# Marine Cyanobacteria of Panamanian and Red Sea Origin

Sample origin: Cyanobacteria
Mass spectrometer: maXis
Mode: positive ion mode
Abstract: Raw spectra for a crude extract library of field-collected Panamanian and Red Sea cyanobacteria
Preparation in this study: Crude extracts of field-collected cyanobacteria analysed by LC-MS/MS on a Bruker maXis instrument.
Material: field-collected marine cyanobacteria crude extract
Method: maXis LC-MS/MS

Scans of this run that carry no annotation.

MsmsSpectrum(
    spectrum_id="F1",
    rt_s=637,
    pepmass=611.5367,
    mass=np.array([115.087, 116.071, 130.082, 145.107, 164.077, 184.079, 305.286, 333.151, 352.287, 370.322, 387.242, 417.287, 422.248, 449.234, 450.243, 458.741, 476.215, 477.225, 503.246, 522.257, 549.284, 550.284, 565.306, 577.278, 578.286, 579.288, 580.324, 581.266, 581.299, 582.310, 593.533, 608.465, 608.519, 609.308, 609.568, 611.531]),
    ab=np.array([22, 7, 8, 9, 8, 10, 7, 6, 7, 11, 7, 9, 11, 11, 8, 9, 14, 11, 14, 10, 27, 21, 8, 31, 21, 15, 7, 7, 18, 10, 6, 9, 11, 100, 10, 64])
)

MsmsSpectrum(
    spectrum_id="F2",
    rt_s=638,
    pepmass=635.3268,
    mass=np.array([460.226, 461.233, 533.255, 534.260, 535.270, 561.287, 562.290, 563.301, 564.303, 607.291, 608.295, 635.325]),
    ab=np.array([3, 6, 3, 2, 2, 37, 15, 12, 6, 4, 2, 100])
)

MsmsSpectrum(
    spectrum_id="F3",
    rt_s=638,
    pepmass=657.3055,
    mass=np.array([159.117, 195.111, 205.141, 206.127, 223.147, 249.168, 251.133, 269.152, 270.151, 274.144, 305.146, 319.294, 323.292, 333.136, 334.126, 353.209, 354.193, 357.254, 381.276, 400.263, 417.269, 443.318, 487.308, 539.239, 539.400, 547.346, 548.339, 585.278, 599.444, 600.439, 608.410, 654.491, 654.608, 655.432, 655.491, 657.304]),
    ab=np.array([4, 5, 5, 5, 6, 6, 8, 17, 5, 8, 4, 4, 14, 14, 5, 4, 4, 4, 12, 6, 14, 8, 4, 8, 4, 10, 4, 6, 17, 5, 4, 13, 4, 6, 15, 100])
)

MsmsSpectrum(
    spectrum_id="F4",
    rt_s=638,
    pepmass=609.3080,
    mass=np.array([157.108, 198.114, 242.093, 280.127, 287.175, 336.184, 351.292, 352.279, 407.229, 420.230, 421.240, 422.236, 449.231, 462.215, 474.303, 476.217, 477.220, 503.244, 504.245, 521.297, 535.272, 536.492, 549.285, 550.291, 565.267, 565.309, 576.305, 577.277, 577.490, 578.281, 581.308, 582.306, 591.288, 606.432, 607.434, 609.304]),
    ab=np.array([5, 4, 5, 4, 6, 6, 7, 5, 7, 6, 9, 7, 5, 5, 5, 13, 11, 7, 8, 6, 5, 5, 18, 8, 5, 6, 4, 38, 4, 25, 5, 5, 5, 14, 12, 100])
)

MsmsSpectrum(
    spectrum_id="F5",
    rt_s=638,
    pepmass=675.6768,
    mass=np.array([97.102, 111.115, 135.118, 163.150, 184.075, 207.105, 279.088, 303.301, 321.313, 322.322, 338.342, 339.347, 340.346, 617.398]),
    ab=np.array([4, 6, 4, 4, 9, 4, 7, 5, 8, 4, 100, 31, 9, 9])
)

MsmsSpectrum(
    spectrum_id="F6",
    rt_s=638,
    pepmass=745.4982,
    mass=np.array([119.087, 119.985, 120.965, 124.999, 159.117, 164.007, 184.073, 273.191, 279.267, 295.169, 336.161, 345.250, 359.260, 361.266, 383.228, 390.272, 407.280, 413.266, 418.244, 461.210, 462.216, 491.346, 513.322, 551.375, 603.470, 604.486, 625.458, 626.460, 663.479, 664.495, 685.474, 701.455, 742.565, 742.654, 743.571, 745.497]),
    ab=np.array([14, 7, 14, 10, 6, 6, 100, 7, 15, 9, 6, 6, 20, 6, 6, 6, 7, 9, 6, 13, 8, 8, 6, 6, 14, 8, 7, 6, 6, 6, 25, 8, 8, 6, 27, 85])
)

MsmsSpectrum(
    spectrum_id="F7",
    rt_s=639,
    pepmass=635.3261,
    mass=np.array([447.219, 460.226, 461.232, 533.253, 534.257, 535.269, 561.287, 562.289, 563.301, 564.305, 589.280, 607.294, 635.324]),
    ab=np.array([2, 3, 4, 3, 2, 2, 36, 14, 13, 5, 2, 4, 100])
)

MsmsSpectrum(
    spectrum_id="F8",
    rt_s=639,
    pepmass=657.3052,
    mass=np.array([128.066, 165.056, 192.232, 204.073, 223.140, 241.156, 251.139, 254.153, 262.255, 269.147, 307.195, 313.165, 323.216, 333.130, 333.161, 335.143, 353.151, 353.206, 357.243, 410.228, 417.272, 463.290, 465.320, 465.349, 466.330, 487.305, 547.324, 548.330, 597.435, 599.440, 600.443, 654.487, 655.360, 655.497, 655.602, 657.303]),
    ab=np.array([15, 13, 12, 13, 20, 17, 21, 13, 10, 14, 10, 12, 16, 9, 10, 13, 15, 24, 11, 17, 21, 9, 16, 14, 10, 15, 21, 12, 12, 22, 14, 100, 11, 51, 18, 86])
)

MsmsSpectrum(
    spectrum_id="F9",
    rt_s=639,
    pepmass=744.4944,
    mass=np.array([67.003, 111.115, 120.966, 159.117, 164.009, 173.136, 175.142, 176.995, 183.114, 184.075, 185.080, 244.992, 277.154, 279.267, 280.273, 295.159, 359.254, 360.152, 379.227, 417.230, 461.203, 482.254, 483.275, 491.344, 529.356, 598.517, 604.471, 607.511, 664.495, 685.483, 686.474, 701.443, 741.429, 742.534, 742.619, 744.491]),
    ab=np.array([6, 8, 17, 6, 11, 6, 7, 6, 5, 55, 5, 6, 7, 16, 7, 6, 17, 6, 22, 6, 9, 10, 10, 13, 6, 8, 6, 6, 6, 12, 7, 6, 6, 6, 8, 100])
)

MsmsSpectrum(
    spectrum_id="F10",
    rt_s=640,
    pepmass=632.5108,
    mass=np.array([311.222, 447.216, 459.220, 460.224, 461.231, 487.252, 516.262, 533.256, 534.256, 535.264, 561.286, 562.287, 563.300, 564.304, 589.278, 607.292, 632.506]),
    ab=np.array([7, 7, 4, 8, 11, 4, 6, 7, 6, 4, 100, 24, 28, 10, 5, 14, 15])
)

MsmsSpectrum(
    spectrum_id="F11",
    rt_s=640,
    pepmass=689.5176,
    mass=np.array([111.079, 116.071, 163.120, 164.066, 173.080, 184.072, 185.087, 201.093, 237.220, 262.106, 325.260, 352.283, 366.305, 379.323, 411.352, 443.304, 547.465, 548.479, 549.479, 660.503, 669.534, 670.543, 671.523, 686.481, 687.303, 687.466, 687.541, 689.516]),
    ab=np.array([8, 17, 8, 7, 8, 21, 5, 7, 10, 8, 6, 7, 7, 5, 7, 8, 30, 10, 16, 7, 7, 8, 7, 6, 6, 22, 18, 100])
)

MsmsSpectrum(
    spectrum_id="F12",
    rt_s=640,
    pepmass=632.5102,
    mass=np.array([100.041, 165.128, 197.190, 240.236, 292.229, 293.216, 310.237, 311.222, 328.248, 446.213, 447.215, 448.231, 459.218, 460.225, 461.232, 462.238, 473.232, 519.232, 533.253, 534.253, 535.262, 561.287, 562.291, 563.301, 564.304, 589.289, 590.276, 596.488, 607.296, 608.295, 614.495, 630.554, 632.508]),
    ab=np.array([4, 5, 4, 9, 8, 7, 8, 18, 8, 5, 6, 5, 6, 9, 7, 8, 7, 4, 6, 5, 9, 100, 41, 34, 11, 7, 4, 5, 11, 5, 4, 7, 23])
)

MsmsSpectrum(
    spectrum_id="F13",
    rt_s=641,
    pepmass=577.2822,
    mass=np.array([95.085, 165.163, 239.270, 242.214, 268.264, 278.282, 296.276, 338.347, 393.203, 394.223, 406.217, 420.225, 421.239, 422.239, 446.278, 447.259, 448.232, 461.192, 463.888, 476.220, 477.226, 488.223, 491.225, 493.284, 503.243, 504.247, 505.243, 535.267, 549.285, 550.288, 551.295, 574.535, 575.288, 575.410, 575.536, 577.282]),
    ab=np.array([4, 3, 7, 5, 3, 3, 3, 4, 4, 3, 8, 9, 12, 7, 4, 3, 6, 5, 4, 8, 7, 5, 3, 4, 51, 16, 6, 3, 50, 20, 5, 10, 6, 13, 7, 100])
)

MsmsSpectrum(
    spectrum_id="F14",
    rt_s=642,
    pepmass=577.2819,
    mass=np.array([406.219, 420.230, 421.239, 422.240, 434.242, 461.199, 462.204, 476.219, 477.222, 478.240, 488.225, 489.227, 503.244, 504.249, 505.250, 521.264, 549.284, 550.288, 551.292, 574.531, 575.432, 577.281]),
    ab=np.array([4, 7, 12, 5, 3, 7, 3, 12, 3, 4, 4, 4, 62, 24, 8, 6, 66, 29, 9, 6, 9, 100])
)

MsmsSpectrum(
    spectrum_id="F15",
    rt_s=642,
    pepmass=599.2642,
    mass=np.array([123.116, 133.065, 151.111, 159.076, 193.038, 205.194, 219.138, 230.154, 311.170, 315.176, 333.177, 355.150, 397.289, 461.225, 464.677, 483.177, 484.185, 498.205, 499.196, 553.228, 555.230, 568.542, 571.227, 572.239, 582.498, 588.429, 596.310, 596.495, 597.301, 597.338, 597.492, 597.571, 599.263]),
    ab=np.array([2, 1, 2, 3, 3, 2, 2, 3, 3, 2, 1, 2, 2, 1, 2, 5, 3, 2, 1, 2, 2, 2, 4, 2, 2, 2, 2, 3, 2, 2, 2, 3, 100])
)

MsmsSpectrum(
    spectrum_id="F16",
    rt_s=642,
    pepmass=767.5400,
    mass=np.array([46.051, 125.000, 161.097, 184.073, 185.076, 186.072, 201.135, 236.150, 244.078, 313.270, 314.279, 337.118, 359.256, 376.274, 500.394, 523.333, 602.472, 603.486, 620.482, 621.482, 638.492, 750.526, 751.556, 763.449, 764.556, 765.203, 765.479, 765.554, 767.542]),
    ab=np.array([4, 6, 4, 100, 12, 6, 4, 8, 4, 8, 4, 5, 4, 5, 5, 7, 5, 4, 7, 8, 7, 5, 4, 7, 33, 4, 5, 49, 78])
)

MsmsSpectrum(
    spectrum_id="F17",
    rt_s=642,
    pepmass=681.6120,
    mass=np.array([115.089, 116.068, 175.079, 184.075, 221.082, 233.223, 239.092, 251.250, 309.091, 322.311, 327.090, 352.284, 355.093, 356.092, 366.300, 367.150, 367.310, 405.125, 406.132, 439.202, 465.223, 465.256, 480.247, 503.234, 550.293, 567.316, 593.278, 595.272, 619.413, 677.490, 677.583, 678.434, 678.507, 679.437, 679.487, 681.611]),
    ab=np.array([14, 17, 9, 18, 26, 13, 17, 16, 15, 11, 12, 10, 19, 9, 22, 9, 12, 29, 9, 11, 10, 11, 22, 16, 9, 9, 13, 10, 10, 10, 9, 33, 43, 58, 32, 100])
)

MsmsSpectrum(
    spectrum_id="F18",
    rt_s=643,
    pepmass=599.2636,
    mass=np.array([74.935, 159.121, 161.094, 165.126, 187.149, 189.129, 197.129, 205.163, 208.116, 272.192, 298.236, 329.305, 341.350, 353.213, 421.257, 483.174, 484.180, 498.206, 503.223, 571.232, 572.215, 579.486, 580.494, 581.495, 582.476, 595.526, 596.405, 596.506, 596.593, 596.851, 597.527, 599.261]),
    ab=np.array([4, 3, 5, 6, 3, 6, 3, 4, 4, 4, 4, 4, 3, 3, 3, 6, 5, 3, 4, 5, 3, 4, 3, 5, 5, 3, 3, 8, 3, 4, 3, 100])
)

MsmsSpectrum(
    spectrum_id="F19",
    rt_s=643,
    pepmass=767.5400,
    mass=np.array([98.982, 109.118, 124.996, 168.081, 170.043, 184.074, 185.078, 196.074, 199.050, 226.018, 233.142, 267.182, 283.111, 376.281, 465.174, 500.393, 508.411, 592.486, 620.483, 621.491, 623.507, 638.497, 639.508, 749.520, 751.530, 763.597, 764.559, 764.640, 765.480, 765.554, 767.539]),
    ab=np.array([4, 4, 7, 4, 7, 100, 13, 4, 4, 7, 5, 4, 4, 6, 4, 8, 4, 7, 12, 7, 6, 13, 6, 5, 4, 6, 32, 7, 5, 53, 93])
)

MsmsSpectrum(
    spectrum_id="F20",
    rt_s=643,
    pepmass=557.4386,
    mass=np.array([127.125, 164.064, 222.077, 247.056, 274.229, 282.282, 296.293, 300.279, 334.184, 368.653, 399.304, 400.309, 420.183, 533.240, 539.413, 554.550, 554.941, 555.376, 555.409, 555.447, 555.548, 557.439]),
    ab=np.array([3, 5, 4, 4, 4, 5, 6, 3, 5, 4, 3, 6, 4, 3, 3, 9, 4, 4, 8, 5, 7, 100])
)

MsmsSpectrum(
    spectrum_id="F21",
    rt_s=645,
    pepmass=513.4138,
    mass=np.array([133.107, 147.819, 165.090, 284.295, 328.275, 384.210, 428.351, 430.387, 497.416, 510.507, 511.354, 511.405, 511.508, 513.412]),
    ab=np.array([4, 4, 5, 3, 3, 3, 3, 2, 4, 7, 3, 7, 3, 100])
)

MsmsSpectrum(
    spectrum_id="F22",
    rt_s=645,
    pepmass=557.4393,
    mass=np.array([184.125, 185.097, 264.269, 282.280, 314.309, 368.187, 502.010, 515.513, 532.279, 554.538, 554.565, 555.454, 555.550, 557.438]),
    ab=np.array([6, 9, 7, 4, 5, 7, 6, 4, 5, 11, 12, 8, 15, 100])
)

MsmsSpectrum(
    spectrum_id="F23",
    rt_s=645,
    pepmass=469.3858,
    mass=np.array([171.082, 186.084, 225.222, 261.266, 384.307, 391.188, 432.405, 467.329, 467.385, 467.510, 469.387]),
    ab=np.array([4, 5, 7, 7, 5, 5, 5, 4, 4, 5, 100])
)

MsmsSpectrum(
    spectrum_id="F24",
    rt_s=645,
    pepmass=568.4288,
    mass=np.array([119.086, 145.100, 171.112, 183.115, 435.207, 437.257, 476.362, 519.264, 536.271, 537.304, 538.284, 564.301, 565.309, 566.308, 568.427]),
    ab=np.array([5, 5, 4, 5, 5, 8, 13, 4, 8, 6, 5, 11, 100, 27, 15])
)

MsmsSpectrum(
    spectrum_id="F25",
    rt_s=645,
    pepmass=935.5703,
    mass=np.array([129.968, 184.079, 219.172, 311.257, 323.180, 415.174, 416.175, 471.235, 472.251, 483.320, 527.301, 528.306, 563.240, 564.231, 581.243, 583.360, 619.299, 620.282, 621.292, 625.555, 655.287, 661.404, 681.327, 693.362, 731.407, 732.426, 749.420, 766.475, 787.464, 805.485, 806.493, 806.557, 834.164, 932.579, 933.562, 935.569]),
    ab=np.array([12, 12, 19, 8, 16, 56, 8, 41, 11, 12, 69, 17, 9, 17, 11, 20, 16, 9, 13, 8, 16, 19, 11, 11, 10, 14, 10, 14, 10, 10, 12, 9, 12, 11, 21, 100])
)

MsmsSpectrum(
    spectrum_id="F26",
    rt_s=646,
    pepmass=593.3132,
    mass=np.array([213.077, 433.239, 446.207, 447.218, 449.234, 450.237, 460.225, 461.233, 462.238, 473.234, 474.238, 488.247, 491.239, 503.242, 504.245, 519.273, 522.266, 533.258, 534.261, 547.264, 549.288, 550.295, 561.284, 562.289, 563.291, 564.299, 565.308, 567.285, 590.447, 591.386, 591.453, 593.312]),
    ab=np.array([3, 2, 3, 4, 7, 3, 7, 14, 3, 2, 2, 2, 2, 8, 3, 2, 2, 8, 3, 4, 4, 5, 46, 16, 6, 2, 7, 3, 3, 5, 2, 100])
)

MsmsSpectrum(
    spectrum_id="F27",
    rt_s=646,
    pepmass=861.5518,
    mass=np.array([149.060, 159.085, 163.112, 164.115, 184.074, 219.172, 321.138, 365.194, 415.177, 416.177, 417.181, 471.237, 472.240, 473.249, 527.299, 528.307, 563.227, 564.228, 581.232, 582.232, 583.357, 619.285, 637.299, 638.302, 675.350, 676.355, 693.363, 694.364, 731.411, 732.418, 749.425, 750.433, 800.522, 858.532, 859.531, 861.552]),
    ab=np.array([20, 9, 14, 11, 23, 11, 9, 9, 80, 44, 11, 67, 36, 8, 100, 28, 14, 8, 17, 8, 12, 11, 25, 11, 24, 13, 60, 23, 40, 14, 47, 21, 9, 10, 10, 24])
)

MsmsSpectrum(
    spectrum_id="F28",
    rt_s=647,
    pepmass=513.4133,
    mass=np.array([55.912, 165.090, 166.094, 251.271, 359.289, 363.790, 453.769, 471.799, 493.392, 510.501, 511.346, 511.407, 511.507, 513.412]),
    ab=np.array([5, 14, 4, 5, 5, 3, 5, 4, 5, 6, 6, 5, 10, 100])
)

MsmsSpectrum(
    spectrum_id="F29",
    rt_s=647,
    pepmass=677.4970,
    mass=np.array([115.085, 116.071, 184.072, 215.091, 215.127, 239.092, 287.149, 335.220, 336.231, 336.285, 352.291, 366.297, 367.300, 369.098, 377.320, 391.277, 421.245, 465.228, 477.325, 480.257, 503.248, 504.251, 505.208, 535.475, 549.284, 550.268, 565.276, 593.274, 594.287, 649.320, 650.310, 674.463, 674.557, 675.472, 675.541, 677.495]),
    ab=np.array([2, 2, 2, 1, 2, 3, 3, 2, 2, 2, 4, 4, 2, 2, 2, 2, 3, 3, 2, 5, 4, 3, 2, 3, 3, 2, 2, 12, 5, 2, 2, 4, 3, 4, 1, 100])
)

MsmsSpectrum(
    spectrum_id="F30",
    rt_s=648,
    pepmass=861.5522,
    mass=np.array([149.060, 163.110, 184.075, 205.120, 219.170, 231.095, 267.123, 415.177, 416.178, 471.238, 472.242, 473.237, 527.299, 528.304, 529.302, 563.229, 581.239, 583.366, 619.290, 620.283, 637.299, 638.303, 675.354, 676.346, 693.360, 694.368, 695.367, 731.417, 732.422, 749.425, 750.428, 751.429, 787.478, 805.497, 858.526, 861.556]),
    ab=np.array([16, 25, 19, 10, 8, 6, 6, 100, 28, 73, 32, 11, 86, 33, 14, 12, 9, 10, 14, 8, 27, 13, 21, 10, 56, 25, 11, 22, 8, 53, 28, 9, 6, 7, 7, 13])
)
